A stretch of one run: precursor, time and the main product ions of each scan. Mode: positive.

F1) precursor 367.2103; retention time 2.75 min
- <70.065, 14>
- <81.070, 13>
- <84.081, 22>
- <86.097, 15>
- <95.086, 14>
- <123.080, 11>
- <139.075, 11>
- <293.138, 18>
- <349.201, 12>
- <367.210, 100>

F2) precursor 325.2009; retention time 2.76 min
- <81.070, 78>
- <84.081, 98>
- <86.097, 99>
- <93.070, 58>
- <95.085, 77>
- <120.081, 100>
- <121.101, 56>
- <133.101, 85>
- <263.162, 89>
- <325.201, 64>

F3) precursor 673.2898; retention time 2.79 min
- <180.102, 4>
- <271.144, 3>
- <285.159, 6>
- <343.165, 36>
- <344.173, 100>
- <345.176, 18>
- <469.257, 5>
- <548.206, 4>
- <673.290, 14>

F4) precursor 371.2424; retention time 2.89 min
- <72.081, 19>
- <81.070, 19>
- <86.097, 13>
- <93.070, 13>
- <95.086, 18>
- <107.086, 16>
- <109.101, 22>
- <121.101, 16>
- <123.117, 18>
- <371.241, 100>

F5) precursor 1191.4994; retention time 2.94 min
- <126.022, 41>
- <208.064, 15>
- <209.132, 18>
- <227.143, 17>
- <319.241, 25>
- <337.252, 50>
- <462.267, 100>
- <463.270, 24>
- <480.277, 30>
- <498.288, 14>

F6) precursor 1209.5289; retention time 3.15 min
- <126.022, 31>
- <227.143, 14>
- <319.239, 22>
- <337.252, 54>
- <338.255, 19>
- <462.267, 100>
- <463.269, 30>
- <480.277, 50>
- <481.281, 13>
- <498.287, 20>

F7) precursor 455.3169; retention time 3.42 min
- <81.070, 70>
- <95.086, 98>
- <107.086, 97>
- <119.086, 92>
- <145.101, 71>
- <147.117, 75>
- <159.117, 88>
- <161.132, 85>
- <173.133, 100>
- <455.316, 88>

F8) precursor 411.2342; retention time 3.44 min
- <72.081, 16>
- <81.070, 26>
- <93.070, 16>
- <95.086, 19>
- <121.101, 15>
- <147.044, 20>
- <173.117, 20>
- <202.144, 18>
- <277.216, 27>
- <411.236, 100>

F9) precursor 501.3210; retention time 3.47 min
- <84.081, 63>
- <95.085, 84>
- <105.070, 68>
- <107.086, 76>
- <119.086, 78>
- <121.101, 67>
- <133.101, 64>
- <145.101, 100>
- <147.117, 73>
- <159.117, 80>

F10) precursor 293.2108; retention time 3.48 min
- <81.070, 89>
- <93.070, 56>
- <95.086, 80>
- <107.086, 62>
- <121.101, 57>
- <133.101, 50>
- <151.112, 71>
- <168.102, 64>
- <275.200, 98>
- <293.208, 100>

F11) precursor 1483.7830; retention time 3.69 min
- <337.253, 4>
- <355.263, 100>
- <356.267, 25>
- <373.274, 88>
- <374.277, 22>
- <391.284, 4>
- <408.310, 13>
- <409.314, 3>

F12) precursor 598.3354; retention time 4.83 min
- <146.060, 20>
- <162.055, 100>
- <163.058, 9>
- <174.055, 4>
- <190.050, 45>
- <192.065, 9>
- <208.060, 97>
- <209.064, 9>
- <355.263, 27>
- <356.266, 7>

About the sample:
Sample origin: Mus musculus
Instrument: Q Exactive
Study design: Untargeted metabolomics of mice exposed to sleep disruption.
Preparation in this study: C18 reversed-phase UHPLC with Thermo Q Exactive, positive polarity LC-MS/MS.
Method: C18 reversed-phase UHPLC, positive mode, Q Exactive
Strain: C57BL/6N
Treatment: sleep disruption (group not specified)
Dataset: ONR MouseStudy
Tags: Sleep disruption
MassIVE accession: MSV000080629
